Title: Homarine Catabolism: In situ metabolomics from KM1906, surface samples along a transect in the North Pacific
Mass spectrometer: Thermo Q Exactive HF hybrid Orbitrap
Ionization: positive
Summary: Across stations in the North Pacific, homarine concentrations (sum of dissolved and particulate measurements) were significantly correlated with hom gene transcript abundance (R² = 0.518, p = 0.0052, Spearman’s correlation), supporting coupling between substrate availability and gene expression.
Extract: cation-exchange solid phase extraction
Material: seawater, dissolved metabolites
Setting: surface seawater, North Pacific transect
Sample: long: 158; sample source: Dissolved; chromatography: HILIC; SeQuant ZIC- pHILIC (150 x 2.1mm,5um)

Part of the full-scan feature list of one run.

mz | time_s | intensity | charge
91.055 | 3 | 2.2e6 | -
71.050 | 3 | 4.6e5 | -
109.102 | 3 | 2.3e5 | -
97.065 | 3 | 1.9e5 | -
81.071 | 3 | 1.9e5 | -
214.090 | 4 | 3.0e8 | 1
231.116 | 4 | 4.1e7 | 1
158.027 | 4 | 2.0e7 | 1
141.000 | 4 | 6.9e6 | 1
95.050 | 4 | 5.1e6 | 1
212.074 | 4 | 3.2e6 | 1
60.045 | 4 | 1.5e6 | -
102.092 | 4 | 1.5e6 | -
228.069 | 4 | 1.3e6 | 1
61.040 | 4 | 1.3e6 | -
100.076 | 4 | 1.3e6 | -
77.039 | 4 | 1.3e6 | -
210.058 | 4 | 1.1e6 | -
105.045 | 4 | 8.3e5 | -
89.035 | 4 | 6.1e5 | -
230.085 | 4 | 5.1e5 | -
219.047 | 4 | 5.1e5 | -
170.027 | 4 | 3.9e5 | -
226.053 | 4 | 2.4e5 | -
108.045 | 4 | 1.9e5 | -
136.022 | 4 | 1.2e5 | -
129.091 | 4 | 1.0e5 | -
113.108 | 5 | 2.5e8 | -
74.097 | 5 | 7.9e7 | 1
72.081 | 5 | 5.1e7 | -
88.076 | 5 | 2.7e7 | 1
114.092 | 5 | 2.3e7 | -
116.107 | 5 | 2.1e7 | -
132.102 | 5 | 2.1e7 | 1
112.076 | 5 | 1.4e7 | -
159.149 | 5 | 1.0e7 | -
70.066 | 5 | 7.8e6 | 1
100.113 | 5 | 7.7e6 | -
130.086 | 5 | 6.3e6 | -
131.118 | 5 | 2.4e6 | -
86.061 | 5 | 2.0e6 | -
94.066 | 5 | 1.5e6 | -
90.092 | 5 | 1.3e6 | -
142.123 | 5 | 1.1e6 | -
86.097 | 5 | 8.6e5 | -
80.050 | 5 | 8.1e5 | -
118.087 | 5 | 6.4e5 | -
84.081 | 5 | 4.1e5 | -
101.071 | 5 | 2.3e5 | -
68.050 | 5 | 1.8e5 | -
93.022 | 5 | 1.8e5 | -
98.061 | 5 | 1.6e5 | -
87.092 | 6 | 2.5e6 | -
128.954 | 6 | 1.4e6 | -
62.982 | 6 | 2.4e5 | -
139.018 | 6 | 2.3e5 | -
273.127 | 6 | 2.1e5 | -
88.113 | 8 | 1.1e5 | -
168.158 | 8 | 1.0e5 | -
324.077 | 9 | 7.0e5 | 1
92.037 | 9 | 6.1e5 | -
397.166 | 9 | 5.1e5 | -
369.135 | 9 | 3.0e5 | -
438.193 | 9 | 1.5e5 | -
520.356 | 10 | 2.2e5 | 1
284.197 | 12 | 4.5e5 | 1
339.264 | 12 | 4.2e5 | -
269.035 | 15 | 3.7e5 | -
296.046 | 19 | 4.4e6 | -
194.085 | 19 | 3.4e5 | -
341.104 | 22 | 9.2e5 | 1
297.050 | 22 | 1.8e5 | -
286.117 | 23 | 1.4e5 | -
125.071 | 31 | 1.9e5 | -
102.092 | 35 | 1.5e5 | -
119.069 | 35 | 1.2e5 | -
144.982 | 62 | 1.3e5 | -
234.077 | 62 | 2.7e5 | -
112.062 | 62 | 1.8e5 | -
119.069 | 62 | 1.6e5 | -
95.061 | 62 | 1.5e5 | -
212.074 | 62 | 1.2e5 | -
125.071 | 63 | 2.0e5 | -
89.108 | 69 | 2.8e5 | -
85.077 | 71 | 1.2e5 | -
131.118 | 77 | 4.1e5 | -
265.004 | 77 | 2.2e5 | -
125.071 | 80 | 1.9e5 | -
89.108 | 86 | 2.5e5 | -
436.342 | 87 | 1.0e5 | 1
460.270 | 90 | 5.3e5 | 1
432.238 | 90 | 5.2e5 | 1
128.954 | 90 | 3.0e5 | -
415.212 | 93 | 2.9e5 | -
264.144 | 93 | 2.7e5 | 1
101.060 | 93 | 1.3e5 | -
177.055 | 93 | 1.1e5 | -
236.113 | 95 | 1.9e6 | 1
159.065 | 95 | 6.4e5 | 1
195.138 | 96 | 1.2e5 | -
259.148 | 97 | 1.8e6 | 1
239.128 | 98 | 1.1e6 | 1
101.060 | 98 | 3.0e5 | 1
367.094 | 98 | 2.2e5 | -
272.970 | 98 | 1.7e5 | -
280.212 | 98 | 1.2e5 | -
163.075 | 99 | 1.3e6 | 1
183.078 | 99 | 3.5e5 | 1
181.122 | 99 | 1.9e5 | -
64.017 | 99 | 1.2e5 | -
92.037 | 99 | 7.6e5 | -
158.027 | 99 | 6.1e5 | 1
158.154 | 99 | 5.0e5 | 1
141.000 | 99 | 4.1e5 | 1
235.154 | 99 | 2.1e5 | 1
98.985 | 99 | 1.5e5 | -
230.175 | 99 | 1.2e5 | -
123.081 | 99 | 1.0e5 | -
199.181 | 100 | 2.9e6 | 1
228.069 | 100 | 7.3e5 | 1
273.127 | 100 | 4.8e5 | -
284.186 | 100 | 4.2e5 | -
245.096 | 100 | 2.4e5 | -
191.164 | 100 | 2.1e5 | -
202.144 | 100 | 1.9e5 | 1
252.181 | 100 | 1.7e5 | -
188.128 | 100 | 1.5e5 | -
192.138 | 100 | 1.4e5 | -
185.117 | 100 | 1.3e5 | -
238.165 | 100 | 1.2e5 | -
217.107 | 101 | 8.4e5 | 1
224.186 | 101 | 3.0e5 | 1
255.159 | 101 | 2.6e5 | 1
272.186 | 101 | 2.5e5 | 1
173.081 | 101 | 2.1e5 | -
171.102 | 101 | 1.2e5 | -
221.138 | 101 | 1.0e5 | -
111.081 | 101 | 1.0e5 | -
207.159 | 102 | 5.4e5 | 1
300.217 | 102 | 4.2e5 | 1
234.134 | 102 | 3.4e5 | -
95.050 | 102 | 1.6e5 | -
118.065 | 103 | 3.8e6 | 1
211.097 | 103 | 1.3e6 | 1
251.185 | 103 | 1.0e6 | 1
105.034 | 103 | 6.7e5 | 1
130.086 | 103 | 4.8e5 | -
256.155 | 103 | 4.4e5 | -
144.138 | 103 | 3.5e5 | -
153.091 | 103 | 1.6e5 | -
169.086 | 103 | 1.5e5 | -
262.165 | 103 | 1.5e5 | -
115.076 | 103 | 1.4e5 | -
268.212 | 103 | 1.1e5 | -
163.133 | 104 | 2.4e7 | 1
180.159 | 104 | 7.9e6 | 1
149.060 | 104 | 3.0e6 | 1
107.071 | 104 | 2.2e6 | 1
89.060 | 104 | 8.6e5 | 1
208.191 | 104 | 8.5e5 | 1
228.123 | 104 | 2.5e5 | -
101.097 | 104 | 1.7e5 | -
83.086 | 104 | 1.5e5 | -
148.097 | 104 | 1.3e5 | -
97.065 | 104 | 1.2e5 | -
200.128 | 104 | 1.1e5 | -
191.128 | 105 | 2.3e5 | -
170.027 | 105 | 1.9e5 | -
204.102 | 106 | 2.9e5 | 1
208.154 | 106 | 1.8e5 | -
252.067 | 106 | 1.7e5 | -
169.122 | 106 | 1.5e5 | -
130.123 | 106 | 1.5e5 | -
89.071 | 106 | 1.4e5 | -
171.149 | 107 | 1.4e7 | 1
275.142 | 107 | 1.0e6 | 1
230.085 | 107 | 7.9e5 | 1
149.117 | 107 | 7.3e5 | 1
73.065 | 107 | 5.2e5 | -
212.074 | 107 | 3.7e5 | -
183.102 | 107 | 3.2e5 | -
213.160 | 107 | 3.0e5 | 1
166.144 | 107 | 2.1e5 | -
155.107 | 107 | 2.1e5 | -
210.058 | 107 | 1.6e5 | -
241.228 | 107 | 1.6e5 | -
237.170 | 107 | 1.4e5 | -
123.117 | 107 | 1.3e5 | -
107.086 | 107 | 1.1e5 | -
112.062 | 107 | 1.0e5 | -
196.170 | 108 | 1.1e7 | 1
198.185 | 108 | 4.7e6 | 1
146.118 | 108 | 1.7e5 | -
218.139 | 108 | 1.2e5 | -
246.170 | 109 | 2.6e5 | -
179.128 | 109 | 1.7e5 | -
109.102 | 109 | 1.4e5 | -
379.332 | 109 | 1.3e5 | -
194.154 | 109 | 1.3e6 | 1
225.196 | 109 | 4.8e5 | 1
286.053 | 109 | 2.0e5 | -
102.092 | 109 | 1.4e5 | -
179.091 | 109 | 1.2e5 | -
237.196 | 109 | 1.0e5 | -
81.045 | 109 | 1.0e5 | -
184.170 | 110 | 5.0e7 | 1
179.064 | 110 | 4.0e5 | 1
229.227 | 110 | 3.5e5 | 1
156.138 | 110 | 2.5e5 | 1
196.118 | 110 | 2.1e5 | -
117.091 | 110 | 1.6e5 | -
95.086 | 110 | 1.2e5 | -
432.281 | 110 | 1.0e5 | -
193.144 | 111 | 1.5e6 | 1
72.081 | 111 | 7.5e5 | -
210.170 | 111 | 7.3e5 | 1
142.123 | 111 | 7.1e5 | 1
367.332 | 111 | 4.0e5 | 1
238.201 | 111 | 3.8e5 | 1
388.254 | 111 | 2.1e5 | 1
136.076 | 111 | 2.1e5 | -
264.069 | 111 | 1.5e5 | -
139.075 | 111 | 1.1e5 | -
141.091 | 111 | 1.1e5 | -
158.097 | 111 | 1.1e5 | -
122.097 | 111 | 1.0e5 | -
135.102 | 112 | 1.0e6 | 1
152.128 | 112 | 2.0e5 | -
229.191 | 112 | 1.3e5 | -
128.107 | 112 | 1.2e5 | -
139.112 | 112 | 1.1e5 | -
165.112 | 113 | 3.9e5 | -
195.092 | 113 | 3.7e5 | 1
344.228 | 113 | 3.3e5 | 1
89.108 | 113 | 2.3e5 | -
182.139 | 113 | 2.2e5 | -
292.236 | 113 | 1.1e5 | -
172.076 | 114 | 2.7e5 | -
198.149 | 114 | 1.8e5 | -
347.243 | 114 | 1.3e5 | -
134.090 | 114 | 1.1e5 | -
128.954 | 115 | 2.4e5 | -
156.081 | 115 | 1.8e5 | -
144.081 | 115 | 1.6e5 | -
162.091 | 115 | 1.5e5 | -
125.036 | 115 | 1.3e5 | -
152.107 | 115 | 1.2e5 | -
166.086 | 117 | 2.2e6 | 1
300.202 | 118 | 4.7e5 | 1
283.175 | 118 | 1.9e5 | -
196.155 | 118 | 1.4e5 | -
154.086 | 118 | 1.3e5 | -
126.092 | 119 | 1.6e5 | -
179.128 | 120 | 2.2e5 | -
276.066 | 120 | 1.8e5 | 1
143.107 | 120 | 1.5e5 | -
211.087 | 120 | 1.4e5 | -
167.107 | 120 | 4.2e5 | -
248.186 | 120 | 3.6e5 | 1
185.117 | 120 | 2.4e5 | 1
244.191 | 120 | 1.6e5 | -
151.092 | 120 | 1.6e5 | -
130.065 | 120 | 1.5e5 | -
148.076 | 120 | 1.3e5 | -
226.180 | 121 | 1.6e5 | 1
289.249 | 121 | 1.3e5 | -
145.076 | 121 | 1.1e5 | -
239.149 | 122 | 6.7e5 | 1
256.176 | 122 | 3.9e5 | 1
207.092 | 122 | 2.8e5 | -
196.076 | 122 | 2.7e5 | 1
190.050 | 123 | 2.9e6 | 1
100.076 | 123 | 1.4e6 | 1
172.039 | 123 | 5.5e5 | 1
138.091 | 123 | 4.3e5 | 1
453.344 | 124 | 5.8e5 | 1
250.086 | 125 | 6.8e5 | 1
152.128 | 126 | 6.6e5 | 1
135.102 | 126 | 4.4e5 | -
117.091 | 126 | 1.6e5 | -
172.133 | 126 | 1.5e5 | -
117.103 | 126 | 1.2e5 | -
211.144 | 127 | 1.7e5 | -
268.061 | 127 | 1.1e5 | -
301.097 | 127 | 1.1e5 | 1
114.092 | 128 | 2.7e7 | 1
195.123 | 128 | 2.4e6 | 1
212.149 | 128 | 5.7e5 | -
536.210 | 128 | 4.0e5 | 1
302.196 | 128 | 3.2e5 | 1
155.118 | 128 | 2.2e5 | -
103.087 | 128 | 1.3e5 | -
115.089 | 128 | 1.2e5 | -
291.137 | 129 | 1.5e5 | -
240.181 | 129 | 1.4e5 | -
219.057 | 129 | 1.3e5 | -
157.076 | 130 | 2.0e5 | -
520.356 | 130 | 1.1e5 | -
135.097 | 131 | 5.7e5 | 1
181.076 | 131 | 1.7e5 | -
264.066 | 131 | 1.6e5 | -
182.154 | 133 | 2.3e5 | -
200.165 | 133 | 2.0e5 | -
138.055 | 133 | 1.3e5 | -
234.170 | 133 | 1.1e5 | -
146.060 | 134 | 4.6e6 | 1
202.180 | 134 | 5.9e5 | 1
209.165 | 134 | 4.4e5 | 1
154.050 | 134 | 4.1e5 | -
228.173 | 134 | 2.4e5 | -
171.102 | 134 | 1.5e5 | -
227.175 | 134 | 3.4e7 | 1
224.071 | 134 | 2.8e6 | 1
239.082 | 134 | 1.2e6 | 1
272.233 | 134 | 1.1e6 | 1
225.066 | 134 | 9.9e5 | 1
100.113 | 134 | 9.2e5 | 1
251.082 | 134 | 7.2e5 | 1
223.971 | 134 | 7.2e5 | 1
271.957 | 134 | 6.0e5 | 1
172.076 | 134 | 5.0e5 | 1
116.107 | 134 | 4.0e5 | 1
198.055 | 134 | 3.9e5 | 1
158.118 | 134 | 3.8e5 | -
285.228 | 134 | 3.1e5 | -
206.081 | 134 | 3.0e5 | -
300.265 | 134 | 2.7e5 | -
124.076 | 134 | 2.4e5 | -
241.060 | 134 | 2.1e5 | -
198.149 | 134 | 1.9e5 | -
216.102 | 134 | 1.8e5 | -
194.118 | 134 | 1.8e5 | -
94.066 | 134 | 1.8e5 | -
155.107 | 134 | 1.7e5 | -
248.071 | 134 | 1.6e5 | -
202.050 | 134 | 1.6e5 | -
241.155 | 134 | 1.6e5 | -
172.097 | 134 | 1.5e5 | -
187.144 | 134 | 1.5e5 | -
116.017 | 134 | 1.4e5 | -
171.055 | 134 | 1.4e5 | -
95.086 | 134 | 1.3e5 | -
161.071 | 134 | 1.3e5 | -
216.159 | 134 | 1.3e5 | -
98.061 | 134 | 1.3e5 | -
275.081 | 134 | 1.3e5 | -
208.097 | 134 | 1.1e5 | -
267.077 | 134 | 1.1e5 | -
259.173 | 134 | 1.1e5 | -
174.055 | 135 | 7.9e7 | 1
247.167 | 135 | 5.8e6 | 1
151.097 | 135 | 4.6e6 | 1
168.123 | 135 | 3.1e6 | 1
188.071 | 135 | 2.9e6 | 1
200.071 | 135 | 1.7e6 | 1
239.139 | 135 | 1.3e6 | 1
88.040 | 135 | 1.3e6 | -
202.086 | 135 | 1.1e6 | -
150.076 | 135 | 1.0e6 | 1
284.197 | 135 | 9.4e5 | 1
214.050 | 135 | 7.9e5 | 1
197.071 | 135 | 7.0e5 | 1
110.060 | 135 | 7.0e5 | 1
223.087 | 135 | 5.5e5 | 1
147.055 | 135 | 5.3e5 | -
213.066 | 135 | 5.3e5 | -
226.050 | 135 | 5.0e5 | -
196.154 | 135 | 3.6e5 | -
173.071 | 135 | 3.6e5 | -
130.086 | 135 | 3.3e5 | -
130.159 | 135 | 3.3e5 | -
89.060 | 135 | 3.2e5 | -
216.066 | 135 | 3.2e5 | -
175.052 | 135 | 2.8e5 | -
180.102 | 135 | 2.7e5 | -
186.113 | 135 | 2.5e5 | -
160.076 | 135 | 2.5e5 | -
195.134 | 135 | 2.4e5 | -
266.081 | 135 | 2.3e5 | 1
156.102 | 135 | 2.2e5 | -
215.082 | 135 | 1.8e5 | -
130.065 | 135 | 1.7e5 | -
169.076 | 135 | 1.6e5 | -
263.081 | 135 | 1.5e5 | -
232.154 | 135 | 1.4e5 | -
169.086 | 135 | 1.4e5 | -
133.086 | 135 | 1.2e5 | -
230.248 | 135 | 1.2e5 | -
249.066 | 135 | 1.2e5 | -
265.061 | 135 | 1.1e5 | -
215.045 | 135 | 1.1e5 | -
204.066 | 135 | 1.1e5 | -
248.164 | 135 | 1.0e5 | -
124.087 | 136 | 2.5e6 | 1
201.066 | 136 | 4.2e5 | 1
144.102 | 136 | 3.3e5 | -
261.121 | 136 | 1.1e5 | -
119.061 | 137 | 1.2e6 | 1
131.118 | 137 | 3.4e5 | -
62.061 | 137 | 3.2e5 | -
